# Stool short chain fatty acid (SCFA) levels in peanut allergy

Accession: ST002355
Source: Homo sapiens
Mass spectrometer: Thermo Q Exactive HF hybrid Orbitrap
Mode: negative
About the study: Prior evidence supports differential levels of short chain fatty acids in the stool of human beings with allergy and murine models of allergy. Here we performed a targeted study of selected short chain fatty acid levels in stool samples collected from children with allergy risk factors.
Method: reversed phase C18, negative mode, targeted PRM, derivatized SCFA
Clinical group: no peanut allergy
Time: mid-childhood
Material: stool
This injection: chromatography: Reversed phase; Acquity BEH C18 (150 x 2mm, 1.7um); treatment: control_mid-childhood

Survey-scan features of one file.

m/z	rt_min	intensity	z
216.889	5.45	5.5e3	-
231.087	5.45	5.4e3	-
200.129	5.45	4.8e3	-
174.997	5.45	1.4e4	-
235.991	5.45	1.1e4	-
160.914	5.45	9.4e3	-
168.948	5.45	6.2e3	-
207.984	5.45	5.5e3	-
224.126	5.46	8.9e3	-
179.902	5.46	6.4e3	-
202.918	5.46	5.9e3	-
237.924	5.46	5.9e3	-
187.061	5.46	5.2e3	-
189.888	5.46	5.0e3	-
314.874	5.46	5.0e3	-
166.926	5.48	1.5e4	-
324.954	5.48	1.2e4	-
189.076	5.48	6.9e3	-
222.911	5.48	6.5e3	-
246.923	5.48	5.8e3	-
364.878	5.48	5.0e3	-
228.994	5.48	4.9e3	-
236.912	5.48	6.7e3	-
196.894	5.48	6.7e3	-
390.902	5.48	6.5e3	-
157.086	5.48	6.1e3	-
297.153	5.48	5.1e3	-
391.888	5.48	5.0e3	-
354.026	5.48	2.3e4	-
436.978	5.48	1.7e4	-
338.061	5.48	1.6e4	-
180.923	5.48	8.4e3	-
325.962	5.48	5.9e3	-
185.915	5.48	5.2e3	-
322.045	5.49	2.1e4	-
207.012	5.49	1.4e4	-
322.035	5.49	1.0e4	-
152.046	5.49	7.6e3	-
190.014	5.49	5.8e3	-
256.921	5.49	5.4e3	-
360.858	5.49	5.1e3	-
172.929	5.49	5.1e3	-
325.993	5.49	5.1e3	-
282.026	5.49	1.4e4	-
191.931	5.49	7.8e3	-
323.964	5.50	1.8e4	-
235.990	5.50	1.0e4	-
358.962	5.50	5.8e3	-
207.984	5.50	5.3e3	-
174.996	5.50	1.3e4	-
226.900	5.50	6.1e3	-
312.936	5.50	5.5e3	-
395.909	5.51	1.3e4	-
180.083	5.51	8.4e3	-
460.029	5.51	7.6e3	-
189.870	5.51	6.5e3	-
168.948	5.51	6.1e3	-
236.936	5.51	5.1e3	-
219.931	5.52	6.7e3	-
164.046	5.52	6.5e3	-
430.862	5.52	5.1e3	-
220.924	5.52	7.4e3	-
433.837	5.52	6.1e3	-
170.832	5.52	5.3e3	-
198.922	5.52	1.3e4	-
249.032	5.52	6.1e3	-
187.061	5.52	5.7e3	-
398.887	5.52	4.9e3	-
278.018	5.53	9.1e3	-
438.874	5.53	8.8e3	-
160.914	5.53	8.8e3	-
168.948	5.53	7.5e3	-
159.964	5.53	7.1e3	-
171.940	5.53	6.5e3	-
216.889	5.53	5.3e3	-
207.877	5.53	5.2e3	-
165.930	5.53	5.3e3	-
195.810	5.53	5.2e3	-
279.938	5.54	1.2e4	-
231.087	5.54	6.7e3	-
259.909	5.54	5.7e3	-
304.906	5.54	6.9e3	-
314.935	5.54	6.9e3	-
217.021	5.54	5.7e3	-
383.852	5.54	5.3e3	-
168.923	5.54	5.0e3	-
218.015	5.55	1.9e4	-
298.944	5.55	1.3e4	-
295.905	5.55	6.7e3	-
207.051	5.55	6.6e3	-
385.880	5.55	6.1e3	-
186.113	5.55	5.8e3	-
202.960	5.55	5.8e3	-
311.169	5.55	5.5e3	-
335.897	5.55	4.9e3	-
181.038	5.55	1.6e4	-
280.927	5.55	1.0e4	-
324.964	5.55	5.4e3	-
235.990	5.56	1.0e4	-
301.935	5.56	5.6e3	-
207.984	5.56	5.1e3	-
266.995	5.56	5.7e3	-
236.912	5.56	5.0e3	-
182.045	5.56	1.1e4	-
288.901	5.56	8.7e3	-
379.922	5.56	7.2e3	-
320.891	5.56	6.3e3	-
294.035	5.56	6.2e3	-
199.002	5.56	6.1e3	-
239.896	5.56	5.9e3	-
306.903	5.56	5.1e3	-
277.940	5.57	1.6e4	-
277.936	5.57	6.2e3	-
238.083	5.57	1.0e4	-
201.906	5.57	7.1e3	-
286.912	5.57	5.9e3	-
256.921	5.57	5.6e3	-
174.996	5.58	1.5e4	-
180.930	5.58	9.2e3	-
392.952	5.58	6.7e3	-
384.894	5.58	5.9e3	-
359.853	5.58	5.5e3	-
463.896	5.58	5.2e3	-
252.063	5.58	1.4e4	-
244.040	5.58	7.4e3	-
175.060	5.58	6.5e3	-
168.919	5.58	5.4e3	-
153.932	5.58	5.4e3	-
364.878	5.58	5.4e3	-
192.890	5.58	5.3e3	-
160.914	5.59	8.6e3	-
288.915	5.59	5.9e3	-
189.076	5.59	6.7e3	-
225.002	5.59	6.3e3	-
189.870	5.59	6.1e3	-
216.909	5.59	6.0e3	-
216.889	5.59	5.3e3	-
255.951	5.59	5.0e3	-
345.902	5.60	5.3e3	-
161.045	5.61	6.5e3	-
265.928	5.61	7.4e3	-
220.924	5.61	5.3e3	-
355.894	5.61	5.1e3	-
318.875	5.62	7.0e3	-
168.947	5.62	6.7e3	-
156.066	5.62	6.0e3	-
391.897	5.62	5.7e3	-
263.889	5.62	5.1e3	-
219.931	5.62	6.1e3	-
219.862	5.63	6.0e3	-
207.877	5.63	5.5e3	-
231.087	5.63	5.5e3	-
186.887	5.63	5.0e3	-
160.914	5.64	1.1e4	-
202.918	5.64	7.1e3	-
329.137	5.64	6.6e3	-
168.947	5.64	5.9e3	-
273.135	5.64	5.7e3	-
176.900	5.64	5.4e3	-
226.110	5.64	6.0e3	-
390.902	5.64	5.1e3	-
204.956	5.64	4.9e3	-
211.097	5.65	1.2e4	-
235.990	5.65	1.0e4	-
311.169	5.65	4.8e3	-
336.168	5.65	7.2e3	-
170.832	5.65	6.7e3	-
171.019	5.65	6.2e3	-
231.871	5.66	4.9e3	-
180.930	5.66	7.2e3	-
365.889	5.67	9.4e3	-
180.812	5.67	7.8e3	-
157.086	5.67	7.0e3	-
375.844	5.67	5.7e3	-
295.905	5.67	5.6e3	-
297.153	5.67	5.8e3	-
273.098	5.68	8.2e3	-
200.986	5.69	1.2e4	-
314.874	5.69	5.2e3	-
180.923	5.69	5.3e3	-
237.897	5.70	1.2e4	-
284.925	5.70	1.1e4	-
325.907	5.70	7.5e3	-
179.980	5.70	7.5e3	-
358.861	5.70	6.5e3	-
320.891	5.70	7.3e3	-
385.939	5.70	6.5e3	-
192.890	5.70	6.2e3	-
401.171	5.71	2.2e4	-
168.948	5.71	1.2e4	-
160.914	5.71	1.1e4	-
181.015	5.71	1.0e4	-
317.892	5.71	9.7e3	-
218.934	5.71	8.7e3	-
254.906	5.71	7.7e3	-
390.875	5.71	6.7e3	-
321.912	5.71	5.7e3	-
296.890	5.71	1.3e4	-
447.176	5.71	1.1e4	-
151.039	5.71	8.6e3	-
222.886	5.71	1.1e4	-
180.929	5.71	1.1e4	-
274.960	5.71	9.8e3	-
323.938	5.72	2.1e4	-
277.002	5.72	1.2e4	-
462.879	5.72	1.0e4	-
168.948	5.72	8.5e3	-
305.994	5.72	1.5e4	-
342.948	5.72	1.4e4	-
431.128	5.72	1.3e4	-
442.894	5.73	2.2e4	-
362.941	5.73	1.8e4	-
228.963	5.73	1.4e4	-
235.861	5.73	1.1e4	-
410.989	5.73	2.7e4	-
328.895	5.73	1.7e4	-
178.058	5.73	1.6e4	-
362.903	5.73	1.6e4	-
181.937	5.74	1.8e4	-
230.900	5.74	1.8e4	-
234.043	5.74	1.6e4	-
371.983	5.74	1.6e4	-
196.343	5.74	1.6e4	-
285.092	5.74	2.1e4	-
305.003	5.74	1.7e4	-
313.123	5.74	1.0e4	-
150.019	5.75	2.5e4	-
447.053	5.75	2.2e4	-
297.001	5.75	2.2e4	-
450.071	5.75	2.1e4	-
155.873	5.75	1.8e4	-
312.072	5.75	1.8e4	-
448.071	5.75	1.7e4	-
174.996	5.75	1.4e4	-
340.003	5.75	1.3e4	-
332.922	5.75	1.9e4	-
324.943	5.75	1.6e4	-
333.967	5.75	1.6e4	-
159.102	5.75	1.2e4	-
328.951	5.76	2.4e4	-
261.069	5.76	1.8e4	-
236.047	5.76	1.8e4	-
474.955	5.76	1.5e4	-
445.052	5.76	1.4e4	-
297.962	5.76	2.7e4	-
407.971	5.76	2.3e4	-
322.914	5.76	2.3e4	-
322.904	5.76	2.2e4	-
297.901	5.76	1.9e4	-
197.812	5.76	1.9e4	-
400.910	5.76	1.6e4	-
179.065	5.76	1.5e4	-
403.879	5.76	1.4e4	-
343.007	5.76	1.4e4	-
333.051	5.76	1.3e4	-
178.061	5.77	2.3e4	-
402.899	5.77	2.2e4	-
172.097	5.77	1.9e4	-
399.957	5.78	2.6e4	-
294.943	5.78	2.2e4	-
176.951	5.78	2.2e4	-
257.919	5.78	1.9e4	-
273.092	5.78	1.9e4	-
200.164	5.78	1.8e4	-
190.904	5.78	1.8e4	-
246.936	5.78	1.8e4	-
295.982	5.78	2.2e4	-
311.935	5.78	2.0e4	-
327.974	5.78	2.0e4	-
228.960	5.78	1.7e4	-
183.027	5.78	1.7e4	-
369.977	5.78	1.5e4	-
150.946	5.78	1.2e4	-
200.166	5.78	2.4e4	-
248.887	5.78	1.7e4	-
426.102	5.78	1.6e4	-
156.915	5.78	1.6e4	-
228.963	5.78	1.3e4	-
324.120	5.79	2.6e4	-
174.914	5.79	2.0e4	-
176.046	5.79	2.0e4	-
427.095	5.79	1.7e4	-
197.812	5.79	1.3e4	-
442.894	5.79	2.1e4	-
206.056	5.79	1.6e4	-
318.922	5.80	1.8e4	-
157.050	5.80	1.8e4	-
233.947	5.80	1.8e4	-
255.922	5.80	1.4e4	-
396.938	5.80	1.3e4	-
399.920	5.80	1.2e4	-
377.867	5.80	9.7e3	-
213.022	5.80	1.5e4	-
324.883	5.80	1.4e4	-
190.888	5.80	1.3e4	-
233.117	5.80	1.3e4	-
222.886	5.80	1.2e4	-
175.968	5.81	1.5e4	-
402.899	5.81	1.3e4	-
198.129	5.81	1.1e4	-
220.061	5.81	1.7e4	-
298.943	5.81	1.5e4	-
215.092	5.81	1.2e4	-
176.817	5.82	2.4e4	-
152.924	5.82	2.3e4	-
234.761	5.82	1.7e4	-
204.902	5.82	1.7e4	-
279.955	5.82	1.2e4	-
179.902	5.82	1.1e4	-
325.862	5.82	1.0e4	-
396.882	5.82	7.8e3	-
188.224	5.82	7.8e3	-
185.081	5.82	1.0e4	-
437.148	5.82	2.7e4	-
307.891	5.82	1.6e4	-
464.167	5.82	1.5e4	-
333.898	5.82	1.4e4	-
217.108	5.82	1.2e4	-
307.856	5.82	1.1e4	-
216.928	5.82	9.9e3	-
316.897	5.82	9.7e3	-
282.073	5.82	7.6e3	-
424.819	5.82	7.2e3	-
314.874	5.82	7.0e3	-
203.936	5.83	2.8e4	-
216.919	5.83	1.4e4	-
207.918	5.83	1.0e4	-
363.870	5.83	8.8e3	-
362.903	5.83	8.8e3	-
439.145	5.83	8.4e3	-
200.166	5.83	7.9e3	-
265.890	5.83	2.1e4	-
182.899	5.83	1.4e4	-
369.906	5.83	1.1e4	-
185.006	5.83	9.8e3	-
237.897	5.83	9.2e3	-
317.892	5.83	8.5e3	-
236.912	5.83	7.9e3	-
244.940	5.83	7.3e3	-
295.882	5.83	7.3e3	-
350.859	5.83	7.2e3	-
154.898	5.84	1.8e4	-
174.996	5.84	1.5e4	-
275.906	5.84	1.4e4	-
282.950	5.84	1.3e4	-
316.887	5.84	1.2e4	-
250.965	5.84	1.0e4	-
222.088	5.84	9.8e3	-
209.919	5.84	9.4e3	-
291.865	5.84	8.8e3	-
180.912	5.84	7.9e3	-
369.861	5.84	7.9e3	-
364.878	5.84	7.8e3	-
291.875	5.84	7.1e3	-
250.916	5.84	5.8e3	-
171.027	5.84	1.0e4	-
222.906	5.84	9.8e3	-
235.990	5.84	9.5e3	-
309.857	5.84	8.4e3	-
365.889	5.84	8.4e3	-
187.061	5.84	8.0e3	-
259.014	5.84	7.2e3	-
187.014	5.84	6.9e3	-
236.936	5.84	6.9e3	-
324.943	5.85	1.0e4	-
210.950	5.85	8.4e3	-
234.934	5.85	5.8e3	-
255.951	5.85	5.5e3	-
220.924	5.85	5.4e3	-
438.874	5.85	8.0e3	-
284.886	5.85	5.7e3	-
207.051	5.85	5.3e3	-
188.933	5.86	1.3e4	-
250.047	5.86	1.1e4	-
182.921	5.86	5.9e3	-
392.870	5.86	5.4e3	-
249.935	5.86	1.2e4	-
158.892	5.86	5.8e3	-
171.019	5.87	7.3e3	-
196.894	5.87	6.2e3	-
163.039	5.87	6.2e3	-
226.110	5.87	6.0e3	-
180.922	5.87	5.2e3	-
191.930	5.87	7.8e3	-
166.926	5.88	1.2e4	-
160.914	5.88	1.0e4	-
292.871	5.88	7.6e3	-
288.915	5.88	6.2e3	-
383.852	5.88	5.3e3	-
273.134	5.88	5.0e3	-
292.909	5.88	1.3e4	-
427.859	5.88	1.2e4	-
238.890	5.88	7.9e3	-
196.885	5.88	6.3e3	-
171.102	5.88	6.0e3	-
157.086	5.88	5.5e3	-
159.981	5.88	8.3e3	-
265.928	5.88	7.2e3	-
180.813	5.88	7.1e3	-
429.860	5.89	1.0e4	-
